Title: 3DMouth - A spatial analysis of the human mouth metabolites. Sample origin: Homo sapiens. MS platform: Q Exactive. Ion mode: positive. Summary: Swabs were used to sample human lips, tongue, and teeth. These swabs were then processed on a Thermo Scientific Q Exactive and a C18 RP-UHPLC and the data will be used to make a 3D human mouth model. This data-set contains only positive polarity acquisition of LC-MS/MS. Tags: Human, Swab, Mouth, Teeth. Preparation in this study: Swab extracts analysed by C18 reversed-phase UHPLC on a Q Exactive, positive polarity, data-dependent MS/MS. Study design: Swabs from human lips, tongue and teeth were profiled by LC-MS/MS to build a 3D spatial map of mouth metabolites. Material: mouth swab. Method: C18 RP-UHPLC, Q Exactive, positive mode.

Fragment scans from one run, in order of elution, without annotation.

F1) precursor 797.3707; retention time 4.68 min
very strong at m/z 155.0702.
strong at m/z 173.0808, 259.1075.
medium at m/z 111.0443, 156.0735, 193.0971, 217.1069, 231.1125, 303.1335, 797.3691.

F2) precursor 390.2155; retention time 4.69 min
very strong at m/z 155.0701, 173.0807, 373.1853.
medium at m/z 101.0600, 111.0443, 129.0546, 149.0232, 156.0735, 174.0841, 374.1887.

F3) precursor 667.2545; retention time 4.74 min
very strong at m/z 667.2581.
medium at m/z 155.0702.
weak at m/z 103.0757, 111.0443, 173.0809, 217.1069, 261.1331, 433.2059, 493.2147, 519.1949.

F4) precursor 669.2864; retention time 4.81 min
very strong at m/z 155.0701, 219.0762.
strong at m/z 173.0808, 217.1068.
medium at m/z 111.0443, 220.0794, 261.1329, 281.1129, 389.1800, 433.2063.

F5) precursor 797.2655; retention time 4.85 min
very strong at m/z 251.0799, 361.1166.
medium at m/z 155.0701, 163.0276, 252.0832, 273.0641, 317.0905, 362.1201, 471.1534, 472.1571.

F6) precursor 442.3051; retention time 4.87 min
very strong at m/z 103.0757.
strong at m/z 147.1016.
medium at m/z 87.0446, 89.0611, 104.0802, 129.0925, 133.0877, 151.0985, 155.0723, 442.3002.

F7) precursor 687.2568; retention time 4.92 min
very strong at m/z 687.2616.
weak at m/z 111.0456, 149.0728, 155.0701, 173.0808, 217.1102, 251.0840, 273.0685, 361.1230, 489.1737.

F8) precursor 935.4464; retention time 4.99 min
very strong at m/z 935.4445.
weak at m/z 155.0723, 156.0755, 217.1094.

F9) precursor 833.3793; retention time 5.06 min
very strong at m/z 155.0701.
strong at m/z 111.0443, 173.0807, 217.1069, 833.3770.
medium at m/z 83.0497, 129.0547, 156.0735, 229.1068, 433.2062.

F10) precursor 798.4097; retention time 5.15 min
very strong at m/z 155.0702.
strong at m/z 173.0808, 217.1069.
medium at m/z 111.0443, 156.0735, 261.1328, 389.1797, 433.2065, 649.3055, 693.3318.

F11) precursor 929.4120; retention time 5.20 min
very strong at m/z 155.0702.
strong at m/z 173.0808, 217.1069, 219.0762.
medium at m/z 111.0443, 156.0735, 261.1330, 389.1801, 433.2065, 649.3052.

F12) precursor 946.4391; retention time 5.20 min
very strong at m/z 155.0701.
strong at m/z 173.0808, 217.1068, 219.0762.
medium at m/z 111.0443, 156.0734, 261.1329, 281.1127, 433.2064, 649.3058.

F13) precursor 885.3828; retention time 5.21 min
very strong at m/z 155.0702.
strong at m/z 173.0808, 217.1069, 219.0763.
medium at m/z 83.0497, 111.0443, 156.0735, 261.1330, 389.1801, 433.2067.

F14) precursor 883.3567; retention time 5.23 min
very strong at m/z 883.3569.
strong at m/z 155.0701.
medium at m/z 111.0456, 173.0808, 217.1068, 219.0761, 389.1811, 433.2058.
weak at m/z 261.1330, 605.2825.

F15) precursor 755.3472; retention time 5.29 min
very strong at m/z 755.3449.
medium at m/z 155.0701, 173.0808, 217.1069.
weak at m/z 89.0611, 103.0767, 111.0443, 156.0735, 261.1327, 433.2062.

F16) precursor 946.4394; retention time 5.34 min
very strong at m/z 155.0702.
strong at m/z 173.0808, 217.1069, 219.0762.
medium at m/z 111.0443, 156.0735, 261.1330, 281.1129, 433.2065, 649.3059.

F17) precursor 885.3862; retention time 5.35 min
very strong at m/z 155.0702.
strong at m/z 173.0808, 217.1069, 219.0762.
medium at m/z 111.0443, 156.0735, 261.1330, 281.1128, 389.1803, 433.2064.

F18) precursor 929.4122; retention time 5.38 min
very strong at m/z 155.0702.
strong at m/z 173.0808, 217.1069, 219.0762.
medium at m/z 111.0443, 156.0735, 261.1330, 281.1127, 433.2065, 649.3059.

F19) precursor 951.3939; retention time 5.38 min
very strong at m/z 951.3937.
weak at m/z 155.0701, 219.0795, 486.1931, 759.3588, 777.3654, 907.4030, 908.4041.

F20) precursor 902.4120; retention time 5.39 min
very strong at m/z 155.0702.
strong at m/z 173.0808, 217.1069, 219.0762.
medium at m/z 111.0443, 156.0734, 261.1330, 389.1802, 433.2066, 885.3851.

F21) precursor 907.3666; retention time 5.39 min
very strong at m/z 907.3668.
medium at m/z 155.0702.
weak at m/z 173.0832, 217.1098, 219.0797, 689.3122, 715.3262, 819.3680, 863.3792, 864.3812.

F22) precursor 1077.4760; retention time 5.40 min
very strong at m/z 155.0702.
strong at m/z 149.0709, 173.0808, 217.1069, 219.0763, 259.1075.
medium at m/z 111.0443, 193.0970, 365.1704, 433.2064.

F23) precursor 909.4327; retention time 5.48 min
very strong at m/z 155.0701.
medium at m/z 83.0497, 111.0443, 156.0734, 173.0807, 217.1068, 261.1329, 433.2062.
weak at m/z 127.0754, 389.1801.

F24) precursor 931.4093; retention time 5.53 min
very strong at m/z 931.4131.
medium at m/z 155.0701.
weak at m/z 83.0504, 111.0444, 156.0756, 173.0809, 174.0865, 217.1072, 219.0761, 220.0824.

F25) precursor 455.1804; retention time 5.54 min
very strong at m/z 155.0701.
strong at m/z 111.0443, 173.0807, 208.1015, 217.1069.
medium at m/z 83.0497, 129.0547, 156.0735, 261.1330, 316.1514.

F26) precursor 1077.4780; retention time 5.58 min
very strong at m/z 155.0701.
strong at m/z 149.0709, 173.0808, 217.1068, 219.0762, 259.1074.
medium at m/z 111.0443, 193.0970, 365.1701, 433.2063.

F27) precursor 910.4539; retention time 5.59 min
very strong at m/z 155.0702.
strong at m/z 173.0807.
medium at m/z 83.0496, 111.0443, 129.0547, 156.0734, 217.1068, 433.2064, 865.4049.
weak at m/z 389.1796.

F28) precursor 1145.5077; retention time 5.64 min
very strong at m/z 155.0701.
strong at m/z 173.0808, 217.1068, 219.0762.
medium at m/z 83.0497, 111.0443, 156.0735, 261.1329, 433.2065.
weak at m/z 129.0547.

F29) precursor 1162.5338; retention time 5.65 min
very strong at m/z 155.0702.
strong at m/z 173.0807, 217.1069, 219.0762.
medium at m/z 83.0497, 111.0443, 156.0734, 261.1329, 433.2066, 649.3063.

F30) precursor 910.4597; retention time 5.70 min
very strong at m/z 155.0702.
strong at m/z 173.0808, 217.1070.
medium at m/z 83.0505, 111.0444, 156.0759, 389.1806, 433.2072, 865.4048, 866.4030.

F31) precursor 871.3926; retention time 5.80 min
very strong at m/z 871.3923.
weak at m/z 103.0767, 111.0456, 155.0722, 173.0813, 217.1102, 869.3953.

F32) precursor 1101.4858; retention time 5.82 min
very strong at m/z 155.0702.
strong at m/z 173.0808, 217.1069, 219.0763.
medium at m/z 83.0497, 111.0443, 156.0735, 261.1330, 389.1803, 433.2066.

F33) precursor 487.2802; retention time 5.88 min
very strong at m/z 123.0805.
strong at m/z 193.0606, 315.1334, 411.2274.
medium at m/z 124.0838, 155.0701, 175.0500, 297.1229, 316.1358, 412.2304.

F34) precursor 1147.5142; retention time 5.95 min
very strong at m/z 1147.5137.
strong at m/z 155.0702.
medium at m/z 111.0445, 156.0757, 173.0808, 217.1069, 219.0800.
weak at m/z 103.0767, 113.0614, 218.1130.

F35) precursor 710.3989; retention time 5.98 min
very strong at m/z 103.0757.
strong at m/z 147.1015, 155.0702, 195.0503.
medium at m/z 89.0602, 169.0347, 173.0808, 217.1068, 221.0659, 225.0426.

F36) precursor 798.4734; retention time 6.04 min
very strong at m/z 103.0757, 397.2117.
strong at m/z 89.0602, 133.0859, 147.1014, 398.2149.
medium at m/z 155.0701, 177.1120, 219.0761, 429.2688.

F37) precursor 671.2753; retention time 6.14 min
very strong at m/z 155.0701, 200.2371.
strong at m/z 103.0757, 319.1720, 493.2152.
medium at m/z 111.0443, 173.0808, 201.2404, 217.1066, 301.1615.

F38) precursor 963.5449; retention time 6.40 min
very strong at m/z 493.2667.
strong at m/z 393.1779, 494.2698.
medium at m/z 155.0701, 349.1881, 394.1810.
weak at m/z 173.0807, 217.1066, 350.1913, 495.2729.

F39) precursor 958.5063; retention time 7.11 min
very strong at m/z 103.0757, 297.0456.
strong at m/z 298.0462.
medium at m/z 89.0601, 147.1014, 155.0701, 283.0300, 285.0092, 286.0096, 299.0430.

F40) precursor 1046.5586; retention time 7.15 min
very strong at m/z 103.0757, 297.0457.
strong at m/z 285.0092.
medium at m/z 89.0602, 147.1015, 155.0701, 268.9783, 283.0301, 286.0096, 298.0464.

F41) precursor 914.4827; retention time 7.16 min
very strong at m/z 103.0757, 297.0457.
strong at m/z 298.0464.
medium at m/z 89.0602, 147.1015, 155.0701, 283.0300, 285.0094, 286.0100, 299.0432.

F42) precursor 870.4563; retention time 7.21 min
very strong at m/z 103.0757, 297.0457.
strong at m/z 298.0463.
medium at m/z 89.0602, 147.1015, 155.0701, 283.0300, 285.0094, 299.0431, 301.0407.

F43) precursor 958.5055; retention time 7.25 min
very strong at m/z 103.0757, 297.0457.
strong at m/z 285.0092, 298.0462.
medium at m/z 89.0601, 147.1015, 155.0701, 283.0301, 299.0430, 301.0409.

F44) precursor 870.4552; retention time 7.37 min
very strong at m/z 103.0757, 297.0457.
strong at m/z 155.0701, 298.0463.
medium at m/z 147.1014, 173.0807, 217.1066, 283.0300, 285.0093, 299.0431.

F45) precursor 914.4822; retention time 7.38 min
very strong at m/z 103.0757, 297.0457.
medium at m/z 89.0601, 133.0858, 147.0470, 147.1014, 283.0301, 285.0091, 298.0462, 299.0428.

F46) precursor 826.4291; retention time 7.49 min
very strong at m/z 103.0757, 297.0457.
strong at m/z 298.0463.
medium at m/z 89.0601, 133.0858, 147.1015, 193.0970, 283.0300, 285.0094, 299.0422.

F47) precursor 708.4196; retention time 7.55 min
very strong at m/z 103.0756.
strong at m/z 147.1014, 239.0946.
medium at m/z 89.0601, 104.0789, 147.0470, 207.0863, 221.0840, 240.0953, 708.4193.

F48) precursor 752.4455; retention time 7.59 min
very strong at m/z 103.0757.
strong at m/z 147.1014, 239.0946.
medium at m/z 89.0601, 133.0858, 147.0470, 221.0838, 240.0952, 299.0612, 752.4463.

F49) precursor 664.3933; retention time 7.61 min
very strong at m/z 103.0756.
strong at m/z 239.0946.
medium at m/z 89.0601, 147.0470, 147.1014, 207.0864, 221.0839, 240.0954, 251.1124, 664.3930.

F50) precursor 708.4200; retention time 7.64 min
very strong at m/z 103.0757.
strong at m/z 147.1014, 239.0946.
medium at m/z 89.0602, 133.0859, 147.0471, 221.0840, 240.0954, 299.0612, 708.4197.

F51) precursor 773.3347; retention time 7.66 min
very strong at m/z 773.3399.
strong at m/z 103.0757.
medium at m/z 89.0602, 147.1015, 303.0562.
weak at m/z 91.0579, 133.0860, 147.0471, 301.0594, 302.0595.

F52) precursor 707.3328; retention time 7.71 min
very strong at m/z 103.0757, 299.0613.
strong at m/z 300.0619.
medium at m/z 89.0602, 133.0859, 147.1014, 239.0946, 281.0505, 283.0290, 301.0594.

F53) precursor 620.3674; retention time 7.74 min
very strong at m/z 103.0757.
medium at m/z 89.0602, 147.0471, 147.1014, 181.0708, 207.0865, 239.0947, 240.0955, 251.1126, 620.3672.

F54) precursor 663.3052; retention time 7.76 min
very strong at m/z 299.0613.
strong at m/z 103.0757, 300.0619.
medium at m/z 89.0602, 133.0859, 147.1014, 239.0946, 281.0502, 283.0288, 301.0591.

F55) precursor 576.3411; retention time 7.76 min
very strong at m/z 103.0757.
medium at m/z 104.0789, 147.1015, 181.0710, 207.0865, 239.0946, 251.1126.
weak at m/z 221.0841, 240.0955, 576.3400.

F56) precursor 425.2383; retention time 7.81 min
very strong at m/z 103.0757.
strong at m/z 181.0710.
medium at m/z 104.0791, 147.1015, 163.0605, 167.0554, 207.0866, 225.0430.
weak at m/z 147.0474, 182.0744.

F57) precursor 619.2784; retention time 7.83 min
very strong at m/z 299.0612.
strong at m/z 103.0757, 239.0946, 300.0618.
medium at m/z 89.0602, 133.0858, 147.1014, 281.0503, 283.0289, 301.0589.

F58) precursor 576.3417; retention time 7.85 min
very strong at m/z 103.0757.
medium at m/z 89.0601, 133.0858, 147.1014, 207.0864, 239.0945, 251.1125, 299.0613, 300.0617, 309.2783.

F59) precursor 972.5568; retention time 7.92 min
very strong at m/z 103.0757.
strong at m/z 147.1015.
medium at m/z 147.0472, 181.0710, 207.0865, 225.0427, 251.1125.
weak at m/z 89.0602, 104.0790, 163.0601.

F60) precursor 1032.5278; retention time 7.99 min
very strong at m/z 103.0757.
strong at m/z 371.0647.
medium at m/z 89.0611, 91.0578, 107.0526, 147.1015, 285.0099, 359.0285, 372.0648, 373.0621.

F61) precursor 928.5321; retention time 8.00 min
very strong at m/z 103.0757.
strong at m/z 147.1015.
medium at m/z 181.0709, 207.0865, 225.0427, 251.1126.
weak at m/z 89.0601, 104.0789, 147.0472, 163.0603.

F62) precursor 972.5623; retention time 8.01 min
very strong at m/z 103.0757.
medium at m/z 147.0471, 147.1015, 207.0865, 225.0428, 311.0977.
weak at m/z 89.0602, 104.0791, 181.0710, 227.0217.

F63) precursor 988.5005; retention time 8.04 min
very strong at m/z 103.0757.
strong at m/z 371.0644.
medium at m/z 89.0602, 91.0578, 107.0526, 147.1014, 285.0094, 359.0280, 372.0649, 373.0632.

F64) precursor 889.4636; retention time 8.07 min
very strong at m/z 889.4604.
strong at m/z 103.0757.
medium at m/z 89.0603, 133.0859, 147.1015, 212.0470.
weak at m/z 104.0790, 147.0474, 155.0701, 225.0427.

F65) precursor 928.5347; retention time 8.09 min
very strong at m/z 103.0757.
medium at m/z 104.0790, 147.0472, 147.1014, 225.0426, 311.0976.
weak at m/z 89.0602, 91.0579, 181.0709, 207.0866.

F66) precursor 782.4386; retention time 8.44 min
very strong at m/z 103.0757.
strong at m/z 147.1014, 225.0426.
medium at m/z 89.0602, 104.0789, 147.0471, 226.0432, 237.0789, 782.4379.
weak at m/z 227.0214.

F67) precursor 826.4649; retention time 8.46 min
very strong at m/z 103.0757.
strong at m/z 147.1015, 225.0427.
medium at m/z 89.0602, 133.0859, 147.0472, 226.0431, 227.0215, 237.0787.
weak at m/z 91.0578.

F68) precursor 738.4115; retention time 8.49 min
very strong at m/z 103.0757.
strong at m/z 225.0426.
medium at m/z 89.0602, 104.0790, 147.0471, 147.1014, 226.0431, 237.0788.
weak at m/z 191.0732, 227.0220.

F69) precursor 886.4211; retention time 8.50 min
very strong at m/z 103.0757, 355.0696.
strong at m/z 91.0579, 285.0093.
medium at m/z 89.0602, 133.0860, 147.1015, 286.0100, 309.2784, 356.0700.

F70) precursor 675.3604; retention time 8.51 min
very strong at m/z 103.0757.
medium at m/z 89.0602, 91.0579, 95.0163, 104.0790, 133.0877, 147.0471, 147.1015, 225.0428, 237.0791.

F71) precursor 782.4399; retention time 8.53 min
very strong at m/z 103.0757.
strong at m/z 147.1015, 225.0427.
medium at m/z 89.0602, 91.0579, 104.0790, 133.0859, 147.0471, 226.0430, 237.0788.

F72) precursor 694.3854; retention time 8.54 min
very strong at m/z 103.0757.
strong at m/z 147.1014.
medium at m/z 89.0602, 104.0789, 147.0471, 225.0426, 237.0788.
weak at m/z 91.0578, 207.0866, 226.0428.

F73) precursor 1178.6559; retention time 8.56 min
very strong at m/z 103.0757.
strong at m/z 147.1015.
medium at m/z 147.0472, 207.0867, 237.0788, 299.0615.
weak at m/z 89.0602, 104.0790, 181.0711, 225.0428.

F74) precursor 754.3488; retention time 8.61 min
very strong at m/z 355.0695.
strong at m/z 91.0578, 103.0757, 285.0093, 356.0699.
medium at m/z 147.1014, 286.0095, 309.2782, 357.0675, 373.0800.

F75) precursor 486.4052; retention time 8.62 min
very strong at m/z 486.4049.
strong at m/z 75.1003, 103.0757.
medium at m/z 89.0602, 95.0163, 100.0760, 147.0470, 147.1012, 225.0428.
weak at m/z 133.0875.

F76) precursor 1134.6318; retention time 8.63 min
very strong at m/z 103.0757.
strong at m/z 147.1015.
medium at m/z 147.0472, 207.0866, 237.0790, 299.0613.
weak at m/z 89.0602, 104.0790, 181.0710, 251.1126.

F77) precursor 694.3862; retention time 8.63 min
very strong at m/z 103.0757.
strong at m/z 147.1015.
medium at m/z 89.0602, 104.0790, 147.0471, 225.0427, 237.0789.
weak at m/z 91.0579, 226.0430, 255.0898.

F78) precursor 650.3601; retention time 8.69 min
very strong at m/z 103.0757.
strong at m/z 147.1015.
medium at m/z 104.0791, 207.0866, 225.0427, 237.0789, 255.0895, 281.1051.
weak at m/z 89.0602, 251.1126.

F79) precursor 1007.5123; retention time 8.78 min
very strong at m/z 103.0757, 1007.5060.
medium at m/z 89.0603, 147.1014.
weak at m/z 87.0445, 95.0163, 104.0790, 133.0858, 147.0470, 225.0426.

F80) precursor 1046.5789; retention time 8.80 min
very strong at m/z 103.0757.
medium at m/z 147.0471, 147.1015, 237.0829, 299.0612.
weak at m/z 89.0602, 104.0790, 167.0553, 181.0710, 225.0427.

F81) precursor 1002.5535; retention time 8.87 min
very strong at m/z 103.0757.
medium at m/z 104.0790, 147.0471, 147.1015, 299.0615.
weak at m/z 89.0602, 181.0709, 225.0427, 237.0790, 300.0624.

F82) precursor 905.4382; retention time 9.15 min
very strong at m/z 905.4386.
strong at m/z 103.0757.
medium at m/z 89.0602, 147.1014.
weak at m/z 87.0445, 95.0163, 104.0789, 133.0857, 147.0471, 225.0420.

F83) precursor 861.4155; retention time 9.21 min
very strong at m/z 861.4131.
strong at m/z 103.0757.
medium at m/z 89.0602, 147.1015.
weak at m/z 87.0445, 95.0163, 104.0789, 133.0859, 147.0471, 225.0424.

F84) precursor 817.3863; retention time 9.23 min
very strong at m/z 817.3871.
strong at m/z 103.0757.
medium at m/z 147.1014.
weak at m/z 89.0602, 95.0164, 104.0789, 133.0859, 147.0471, 225.0427, 299.0612.

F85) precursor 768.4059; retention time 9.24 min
very strong at m/z 103.0757.
medium at m/z 147.0471, 147.1014, 167.0553, 225.0426, 237.0788, 299.0613.
weak at m/z 89.0602, 104.0789, 311.0974.

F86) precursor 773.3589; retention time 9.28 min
very strong at m/z 773.3602.
strong at m/z 103.0757.
medium at m/z 147.1015.
weak at m/z 89.0601, 95.0163, 104.0790, 133.0859, 145.0677, 147.0472, 225.0426.

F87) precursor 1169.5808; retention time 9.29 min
very strong at m/z 103.0757, 1169.5771.
strong at m/z 147.1015.
medium at m/z 89.0603, 104.0803, 147.0470, 255.2318, 309.2786.
weak at m/z 95.0173, 133.0876.

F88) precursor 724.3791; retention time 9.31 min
very strong at m/z 103.0757.
medium at m/z 104.0790, 147.1015, 167.0554, 207.0866, 225.0427, 237.0790, 299.0613, 311.0974.
weak at m/z 149.0448.

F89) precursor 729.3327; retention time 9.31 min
very strong at m/z 729.3338.
medium at m/z 103.0757, 147.1015.
weak at m/z 89.0602, 91.0578, 95.0164, 104.0791, 133.0859, 147.0472, 447.2566.

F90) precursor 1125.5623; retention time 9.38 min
very strong at m/z 103.0757, 1125.5522.
medium at m/z 89.0611, 95.0173, 104.0802, 147.1015, 255.2314, 309.2784.
weak at m/z 133.0863, 147.0490.

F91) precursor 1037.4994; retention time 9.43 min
very strong at m/z 103.0757, 1037.4983.
medium at m/z 89.0601, 95.0163, 104.0790, 133.0859, 147.0471, 147.1014.
weak at m/z 87.0446, 225.0423.

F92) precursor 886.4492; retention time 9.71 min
very strong at m/z 103.0757.
medium at m/z 89.0602, 104.0790, 147.0471, 147.1014, 167.0553, 239.0947, 299.0611.
weak at m/z 91.0579, 191.0732.

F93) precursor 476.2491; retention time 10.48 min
very strong at m/z 155.0702, 433.2069.
strong at m/z 200.2376.
medium at m/z 111.0456, 173.0807, 201.2437, 217.1103, 389.1891, 434.2190.
weak at m/z 156.0753.

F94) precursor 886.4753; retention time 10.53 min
very strong at m/z 103.0757.
medium at m/z 89.0602, 95.0163, 147.0473, 147.1035.
weak at m/z 91.0579, 104.0791, 133.0878, 225.0427, 299.0627.

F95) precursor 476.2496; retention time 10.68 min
very strong at m/z 155.0703, 433.2070.
strong at m/z 173.0808, 200.2372.
medium at m/z 111.0455, 156.0749, 201.2432, 217.1107, 389.1857, 434.2182.

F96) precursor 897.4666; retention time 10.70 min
very strong at m/z 103.0757.
medium at m/z 89.0601, 95.0163, 104.0802, 133.0876, 147.0491, 147.1014, 225.0427, 309.2781.
weak at m/z 299.0620.

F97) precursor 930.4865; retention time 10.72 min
very strong at m/z 103.0757.
medium at m/z 89.0602, 95.0173, 104.0802, 147.0491, 147.1015, 225.0462.
weak at m/z 91.0588, 133.0860, 299.0667.

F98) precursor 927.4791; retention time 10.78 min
very strong at m/z 103.0757.
medium at m/z 89.0603, 95.0174, 104.0802, 117.0926, 147.0494, 147.1034, 225.0463.
weak at m/z 133.0878, 363.2043.

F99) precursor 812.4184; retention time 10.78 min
very strong at m/z 103.0757.
medium at m/z 89.0610, 95.0171, 147.1015.
weak at m/z 91.0587, 104.0798, 133.0873, 147.0486, 299.0649, 319.1769.

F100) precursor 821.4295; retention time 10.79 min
very strong at m/z 103.0757.
medium at m/z 87.0453, 89.0611, 104.0800, 147.1014, 225.0463.
weak at m/z 95.0171, 133.0873, 309.2823, 363.2043.
